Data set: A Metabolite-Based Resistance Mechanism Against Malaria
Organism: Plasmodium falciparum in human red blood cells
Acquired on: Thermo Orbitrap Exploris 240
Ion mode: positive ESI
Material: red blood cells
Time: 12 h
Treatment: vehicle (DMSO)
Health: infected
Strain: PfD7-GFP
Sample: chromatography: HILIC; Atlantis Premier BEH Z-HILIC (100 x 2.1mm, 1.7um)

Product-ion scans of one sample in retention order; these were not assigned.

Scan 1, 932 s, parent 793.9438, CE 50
453.9488|91%
454.5370|88%
490.4375|90%
561.5503|82%
578.1664|95%
617.3914|83%
630.4020|97%
676.1622|86%
765.7806|100%
782.7985|95%

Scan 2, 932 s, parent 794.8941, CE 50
110.0718|89%
120.0813|81%
179.0539|82%
789.7687|100%

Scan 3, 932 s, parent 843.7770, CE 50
553.3107|62%
654.3589|100%
680.3895|41%
742.4030|48%
767.4521|72%

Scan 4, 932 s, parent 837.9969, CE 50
110.0711|100%
129.3158|40%
143.4204|48%
228.4139|63%
386.9504|37%
400.0101|39%

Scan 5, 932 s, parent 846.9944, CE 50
474.0246|100%
528.2714|99%

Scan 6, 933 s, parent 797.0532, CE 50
467.1878|47%
524.2432|34%
538.2262|38%
553.3076|54%
654.3539|100%
655.3600|40%
656.3687|31%
693.3861|33%
767.4409|93%
768.4383|54%

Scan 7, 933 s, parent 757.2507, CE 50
425.2164|42%
448.2429|37%
454.2402|45%
480.2650|42%
637.3500|40%
654.3580|100%

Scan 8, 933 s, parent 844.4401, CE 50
626.3378|100%
797.0538|94%
841.8359|87%

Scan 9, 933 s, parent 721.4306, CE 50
514.9020|100%
713.8486|82%

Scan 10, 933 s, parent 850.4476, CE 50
405.3964|100%
420.6232|82%

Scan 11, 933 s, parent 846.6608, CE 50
767.4413|100%

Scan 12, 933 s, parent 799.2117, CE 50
654.3593|100%

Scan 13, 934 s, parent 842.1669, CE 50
497.2129|37%
553.3124|47%
654.3540|88%
702.3774|37%
767.4417|100%
768.4417|59%
769.4409|33%
814.4156|57%

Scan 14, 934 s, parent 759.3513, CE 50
627.3235|65%
627.6859|72%
757.7961|100%

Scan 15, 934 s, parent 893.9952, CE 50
600.4349|84%
618.9579|83%
637.3403|80%
654.3628|100%
718.4245|78%
852.6940|89%

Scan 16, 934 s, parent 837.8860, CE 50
110.0713|100%
129.1023|39%
249.9158|26%
266.7078|25%

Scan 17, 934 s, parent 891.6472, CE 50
514.2836|35%
553.3228|34%
654.3589|100%
655.3619|54%
738.4061|37%
767.4449|83%
772.4219|37%
791.4148|37%
838.6888|38%
878.4980|34%

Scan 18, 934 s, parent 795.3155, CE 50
84.0807|80%
109.8918|46%
110.0713|100%
315.0143|49%
471.8790|55%

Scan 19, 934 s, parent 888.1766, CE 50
110.0710|100%
123.6016|22%
129.1025|37%
138.6852|18%
145.5895|22%
206.4819|18%
291.5882|20%

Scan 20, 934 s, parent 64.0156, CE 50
51.3946|100%
51.7218|91%

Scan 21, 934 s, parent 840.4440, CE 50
491.6069|42%
654.3605|100%
767.4467|78%
768.4243|56%
777.4149|46%

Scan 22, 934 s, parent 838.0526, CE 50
88.9237|30%
110.0713|100%
120.0803|42%
129.1024|35%
133.0265|31%
191.7760|34%
361.7930|35%
429.2622|34%
722.6299|32%

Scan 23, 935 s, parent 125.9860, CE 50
43.3745|59%
45.5757|57%
75.1124|51%
75.1579|51%
84.9597|100%
86.9559|52%
97.4371|58%
108.0448|93%

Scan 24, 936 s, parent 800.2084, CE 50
529.9061|100%
770.7191|92%

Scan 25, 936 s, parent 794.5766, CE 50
84.0804|71%
110.0710|100%
146.0916|73%
403.1100|76%
500.1597|86%

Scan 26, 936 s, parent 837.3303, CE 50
110.0715|100%
120.0809|22%
129.1021|34%

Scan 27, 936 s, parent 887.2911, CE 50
110.0715|100%
120.0813|26%
129.1026|42%
131.9413|22%
407.4401|31%
522.9674|23%
687.2173|23%

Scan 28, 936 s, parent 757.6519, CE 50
467.1905|43%
532.5670|32%
538.2227|46%
553.3110|74%
554.2912|32%
637.3304|31%
654.3600|100%
655.3594|53%
708.4057|34%
749.4389|38%

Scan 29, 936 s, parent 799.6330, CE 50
524.2518|98%
553.3085|96%
654.3592|89%
693.4071|78%
715.4161|93%
767.4529|100%
798.0630|90%

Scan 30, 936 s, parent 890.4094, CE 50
467.1895|35%
553.3073|39%
654.3598|88%
656.3704|32%
767.4407|100%
768.4443|35%
813.4251|31%
820.4854|29%
866.5035|48%
867.5074|30%

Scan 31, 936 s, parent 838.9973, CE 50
405.5250|82%
455.8268|75%
473.1923|79%
489.1953|71%
516.5081|75%
628.3093|85%
667.4957|70%
675.6627|85%
790.3307|76%
823.9128|100%

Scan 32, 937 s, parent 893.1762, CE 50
441.1906|50%
584.3098|48%
637.3372|57%
654.3572|86%
683.8585|45%
767.4476|100%
772.4255|56%
802.3857|57%
866.5201|57%

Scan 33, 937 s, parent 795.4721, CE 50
84.0808|82%
110.0713|100%
120.0815|50%
155.8502|47%
315.8474|47%
358.0299|54%
724.1289|53%

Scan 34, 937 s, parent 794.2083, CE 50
534.2498|100%

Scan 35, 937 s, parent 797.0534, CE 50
467.1853|29%
538.2258|44%
553.3087|55%
607.3561|27%
637.3312|45%
654.3574|100%
655.3641|29%
749.4350|31%
767.4422|83%
768.4374|27%

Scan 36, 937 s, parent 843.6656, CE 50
405.2234|46%
527.3145|54%
654.3629|100%
772.4265|56%
795.3906|51%
807.5923|62%

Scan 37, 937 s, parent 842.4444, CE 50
474.5315|72%
654.3547|100%
767.4478|98%

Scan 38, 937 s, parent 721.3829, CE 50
529.5717|100%
619.3460|84%
654.3591|93%

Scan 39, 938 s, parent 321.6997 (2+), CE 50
70.0652|76%
84.0808|100%
100.7001|34%
127.0507|83%
129.1027|81%
130.0855|44%
186.5844|44%
217.7016|38%
228.4351|46%
325.2212|36%

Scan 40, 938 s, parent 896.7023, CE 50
767.4319|100%
784.9207|82%

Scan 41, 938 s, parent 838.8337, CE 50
107.6467|19%
110.0706|100%
120.0806|30%
130.3763|22%

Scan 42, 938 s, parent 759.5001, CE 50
403.4703|89%
517.4844|100%
704.4844|98%
732.8122|96%

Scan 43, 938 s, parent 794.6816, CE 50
86.0964|99%
110.0717|97%
117.0140|74%
471.0685|100%
505.4018|85%
636.5759|83%

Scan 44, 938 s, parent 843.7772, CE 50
482.2260|50%
654.3586|100%
699.6205|40%
734.6724|37%
750.4310|44%
767.4539|50%
772.4161|50%
841.0972|71%

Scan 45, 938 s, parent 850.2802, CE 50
439.1030|74%
594.3349|78%
672.1356|68%
709.7341|100%

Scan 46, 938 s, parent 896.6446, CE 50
563.9538|46%
567.0590|46%
767.4437|75%
896.6558|100%

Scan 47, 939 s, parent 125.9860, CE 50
41.8796|47%
42.2699|53%
48.2305|46%
78.0064|47%
84.9598|100%
108.0439|76%

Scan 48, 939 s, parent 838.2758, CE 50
110.0712|100%
114.0465|41%
120.0805|93%
355.9395|40%

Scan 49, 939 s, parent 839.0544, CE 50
110.0714|100%
120.0810|31%
129.1024|47%
371.6956|18%

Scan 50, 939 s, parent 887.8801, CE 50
110.0719|100%
120.0804|37%
129.1028|38%
279.0682|21%
568.2859|24%

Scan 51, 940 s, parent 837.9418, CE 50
102.5977|37%
110.0713|100%
146.7769|34%
163.9411|33%
228.4274|44%
776.4067|35%

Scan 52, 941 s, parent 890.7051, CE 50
467.1890|38%
524.2505|28%
553.3108|44%
654.3571|82%
655.3660|37%
749.4493|28%
767.4385|100%
768.4429|40%
820.4861|40%
866.5068|40%

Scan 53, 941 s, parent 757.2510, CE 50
428.7292|44%
466.2762|52%
467.1860|49%
476.2594|45%
477.2471|54%
524.2531|63%
553.3126|79%
654.3608|100%
749.4446|65%
752.9055|73%

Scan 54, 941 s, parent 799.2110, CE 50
502.2787|61%
654.3671|74%
767.4380|100%
768.4401|76%

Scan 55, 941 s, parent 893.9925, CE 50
623.6537|82%
654.3542|100%
772.4211|88%

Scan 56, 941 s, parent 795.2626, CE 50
86.0051|90%
161.1897|84%
203.0474|100%
360.3834|86%

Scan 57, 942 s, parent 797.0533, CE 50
467.1879|27%
538.2275|36%
553.3099|53%
637.3254|26%
654.3557|100%
655.3561|33%
749.4418|34%
767.4398|97%
768.4448|39%
772.4180|26%

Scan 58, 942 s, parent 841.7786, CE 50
467.1902|41%
524.2476|37%
553.3072|49%
637.3285|41%
654.3565|100%
749.4429|39%
767.4431|92%
768.4484|37%
772.4240|37%
820.4821|38%

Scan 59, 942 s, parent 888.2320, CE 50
110.0712|100%
120.0805|41%
129.1022|36%
501.3664|18%

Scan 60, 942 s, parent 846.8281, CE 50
843.2841|100%

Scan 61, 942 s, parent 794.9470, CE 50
84.0812|56%
110.0712|100%
127.9770|57%
228.4202|66%

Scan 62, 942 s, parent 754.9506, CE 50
102.4756|71%
110.0714|98%
155.1568|71%
228.4191|100%
423.8608|73%

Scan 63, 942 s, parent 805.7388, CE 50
805.4276|81%
5434.2017|100%

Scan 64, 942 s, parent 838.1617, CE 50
91.8822|47%
110.0713|100%
118.8377|51%
120.0810|81%
129.1028|56%
174.1769|49%
196.2112|44%
345.7799|42%

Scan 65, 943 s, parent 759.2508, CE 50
511.8191|65%
757.2007|100%

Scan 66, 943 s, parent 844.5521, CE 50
654.3575|100%
690.7586|78%
693.3958|86%

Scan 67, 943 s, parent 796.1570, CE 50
962.2991|100%
1118.5787|98%

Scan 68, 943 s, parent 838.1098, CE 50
110.0711|100%
834.4709|36%

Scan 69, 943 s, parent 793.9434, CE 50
110.0720|97%
198.2278|100%
428.1249|90%
742.0587|87%

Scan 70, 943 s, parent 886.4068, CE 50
530.3491|85%
809.7944|100%

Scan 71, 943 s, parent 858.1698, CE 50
445.2818|100%
591.6722|93%

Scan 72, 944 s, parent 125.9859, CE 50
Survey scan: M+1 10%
65.5483|100%

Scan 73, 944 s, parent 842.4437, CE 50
618.6174|100%

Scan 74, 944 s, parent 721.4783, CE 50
415.2324|95%
705.0863|100%

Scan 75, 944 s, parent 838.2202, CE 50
110.0711|100%
332.9955|28%
409.4323|30%
610.8715|36%

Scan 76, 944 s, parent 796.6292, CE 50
467.1877|60%
497.2065|26%
553.3090|45%
554.2837|28%
593.3282|30%
620.8527|32%
654.3624|100%
708.3716|28%
767.4434|69%
768.4457|32%

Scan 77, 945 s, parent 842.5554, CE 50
654.3622|62%
767.4395|100%
839.9095|58%

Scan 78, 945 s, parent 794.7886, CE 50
110.0710|100%
126.2270|63%
228.4215|95%
401.6877|77%

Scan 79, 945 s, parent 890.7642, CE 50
553.3116|43%
637.3326|26%
654.3583|90%
655.3605|33%
749.4423|30%
767.4428|100%
768.4459|44%
772.4273|27%
820.4869|27%
866.4993|40%

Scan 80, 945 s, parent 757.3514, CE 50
401.1711|42%
467.1902|64%
528.2490|42%
553.3062|58%
555.2871|36%
575.3002|43%
636.8455|43%
637.3270|76%
654.3585|100%
693.8833|52%

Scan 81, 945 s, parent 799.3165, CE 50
412.2097|54%
446.7304|53%
654.3609|100%
767.4432|69%

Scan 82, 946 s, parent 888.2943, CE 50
110.0708|100%
120.0808|43%
349.8382|20%
531.2422|19%

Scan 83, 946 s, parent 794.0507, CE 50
83.2280|75%
110.0715|100%
259.0763|72%
684.0596|89%

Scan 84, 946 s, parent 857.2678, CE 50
435.3329|96%
790.4675|100%

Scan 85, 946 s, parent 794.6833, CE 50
83.4181|86%
84.0803|94%
110.0704|100%
201.5337|84%

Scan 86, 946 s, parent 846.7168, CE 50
654.3516|100%
712.9104|67%

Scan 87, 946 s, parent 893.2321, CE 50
528.2571|38%
553.3085|58%
654.3605|100%
728.9134|49%
767.4500|86%
866.4919|71%
869.4373|44%

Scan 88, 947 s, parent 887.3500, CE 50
1464.7812|87%
2740.1392|100%
3389.5278|85%

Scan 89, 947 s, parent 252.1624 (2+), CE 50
58.0654|7%
84.0807|100%
88.9088|6%
100.0753|30%
117.1021|28%
129.1026|12%
133.6156|9%
169.0975|12%
183.1486|8%
375.2226|19%

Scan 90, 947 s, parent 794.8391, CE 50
881.5361|86%
1008.8995|100%

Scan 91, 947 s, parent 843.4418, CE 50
467.1899|60%
485.7921|56%
505.5065|67%
654.3599|97%
767.4496|100%

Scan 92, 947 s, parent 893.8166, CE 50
654.3586|85%
742.1412|78%
767.4464|100%
845.4488|75%

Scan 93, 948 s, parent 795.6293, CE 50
84.0805|48%
86.0966|67%
93.0447|30%
110.0714|100%
129.1020|40%
310.9472|25%

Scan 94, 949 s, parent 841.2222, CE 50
467.1888|33%
524.2484|34%
538.2277|26%
553.3094|45%
637.3358|28%
654.3556|96%
655.3647|33%
767.4415|100%
768.4543|37%
820.4871|30%

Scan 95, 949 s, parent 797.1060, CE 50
467.1893|63%
524.2443|37%
553.3117|66%
637.3334|59%
654.3560|100%
749.4321|37%
760.4141|37%
767.4460|80%
768.4401|47%
772.4216|35%

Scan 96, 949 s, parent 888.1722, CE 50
958.9873|71%
5063.8496|100%

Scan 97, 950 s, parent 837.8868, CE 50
110.0714|100%
120.0810|41%
130.7662|26%
153.5936|25%
228.4168|32%
238.6472|24%
265.5829|22%
730.5230|25%

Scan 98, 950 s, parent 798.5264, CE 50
549.3273|87%
654.3616|90%
715.3764|100%

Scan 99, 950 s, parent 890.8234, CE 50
553.3102|60%
637.3314|30%
654.3562|94%
655.3602|33%
656.3710|34%
749.4406|34%
767.4429|100%
768.4442|38%
820.4872|33%
866.5016|52%

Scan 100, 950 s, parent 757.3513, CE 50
445.2053|25%
467.1844|38%
524.2446|31%
553.3030|32%
569.6593|26%
651.3163|27%
654.3593|100%
700.8807|27%
750.4337|34%
757.3626|34%
